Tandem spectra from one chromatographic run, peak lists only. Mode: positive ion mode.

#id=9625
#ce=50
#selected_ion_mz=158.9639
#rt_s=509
52.0533 11, 58.0391 10, 90.9766 100, 148.0077 10
//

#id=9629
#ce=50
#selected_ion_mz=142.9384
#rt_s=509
72.0807 92, 74.9313 98, 86.0966 100, 104.9606 89
//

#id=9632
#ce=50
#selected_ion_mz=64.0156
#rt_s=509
46.4010 100, 48.6236 98, 52.4741 95, 56.0609 91
//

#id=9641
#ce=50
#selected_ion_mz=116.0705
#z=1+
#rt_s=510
70.0651 100, 116.0706 23
//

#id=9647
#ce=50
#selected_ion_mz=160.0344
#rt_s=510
45.0062 30, 50.3292 24, 160.0348 100
//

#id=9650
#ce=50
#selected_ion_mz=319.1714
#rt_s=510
62.9817 22, 115.8584 12, 231.0362 18, 261.0466 15
319.1715 100
//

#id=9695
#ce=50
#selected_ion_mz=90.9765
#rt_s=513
40.0354 80, 46.7954 93, 55.4755 100, 67.9492 84
69.4115 80
//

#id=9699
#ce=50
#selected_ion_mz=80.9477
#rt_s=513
43.0748 21, 54.9590 24, 69.5351 20, 80.9479 100
//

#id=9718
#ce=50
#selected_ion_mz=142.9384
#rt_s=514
42.9484 44, 44.0495 62, 72.0810 100, 86.0965 60
134.0570 44
//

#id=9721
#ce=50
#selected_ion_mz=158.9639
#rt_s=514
62.0863 73, 71.9691 62, 90.9767 100, 117.0436 73
//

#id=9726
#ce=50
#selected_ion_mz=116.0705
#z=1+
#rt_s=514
70.0651 100, 116.0706 22
//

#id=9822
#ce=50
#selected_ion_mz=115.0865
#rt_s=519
65.1599 2, 70.0650 100, 95.3414 2, 115.0867 7
//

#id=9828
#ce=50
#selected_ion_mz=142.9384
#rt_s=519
63.0918 29, 63.9229 30, 72.0808 100, 86.0965 91
112.9667 28
//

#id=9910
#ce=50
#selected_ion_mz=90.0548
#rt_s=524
44.0494 100, 90.0551 5
//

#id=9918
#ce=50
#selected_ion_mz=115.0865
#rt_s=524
70.0650 100, 71.9969 2, 115.0867 6
//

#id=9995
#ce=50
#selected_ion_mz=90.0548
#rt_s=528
44.0494 100, 90.0549 6
//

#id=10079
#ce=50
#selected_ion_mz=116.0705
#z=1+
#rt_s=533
70.0651 100, 116.0706 22
//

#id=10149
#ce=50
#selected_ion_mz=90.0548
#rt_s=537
44.0494 100, 90.0549 6
//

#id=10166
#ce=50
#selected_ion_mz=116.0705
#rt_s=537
70.0651 100, 116.0706 22
//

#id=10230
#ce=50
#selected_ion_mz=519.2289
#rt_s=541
74.1034 14, 86.0965 30, 180.3537 14, 228.3408 16
228.4176 100, 232.6660 16
//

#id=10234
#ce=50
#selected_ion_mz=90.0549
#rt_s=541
44.0494 100, 90.0549 5
//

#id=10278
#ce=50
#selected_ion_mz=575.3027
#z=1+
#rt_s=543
70.0651 100, 82.9106 24, 86.0966 27, 187.1084 59
//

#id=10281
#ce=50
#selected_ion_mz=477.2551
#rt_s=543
54.5785 9, 60.8642 9, 228.4173 100, 331.3048 9
//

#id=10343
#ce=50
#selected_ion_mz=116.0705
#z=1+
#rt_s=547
70.0650 100, 116.0705 21
//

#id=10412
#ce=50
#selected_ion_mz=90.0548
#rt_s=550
44.0494 100, 90.0550 6
//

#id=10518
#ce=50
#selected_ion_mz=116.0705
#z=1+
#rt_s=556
70.0650 100, 116.0705 21
//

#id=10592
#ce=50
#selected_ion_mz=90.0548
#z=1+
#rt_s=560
44.0494 100, 90.0549 6
//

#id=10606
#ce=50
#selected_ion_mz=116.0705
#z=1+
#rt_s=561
70.0650 100, 116.0705 22
//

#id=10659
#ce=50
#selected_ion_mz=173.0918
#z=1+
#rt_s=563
70.0650 100, 173.0920 5
//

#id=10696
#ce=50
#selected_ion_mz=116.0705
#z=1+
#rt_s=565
70.0650 100, 116.0705 22
//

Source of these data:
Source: Escherichia coli
Instrument: Thermo Orbitrap Exploris 240
Dose: 4x MIC
Strain: clinical isolate
Material: culture supernatant
Time: 0 h
Dataset: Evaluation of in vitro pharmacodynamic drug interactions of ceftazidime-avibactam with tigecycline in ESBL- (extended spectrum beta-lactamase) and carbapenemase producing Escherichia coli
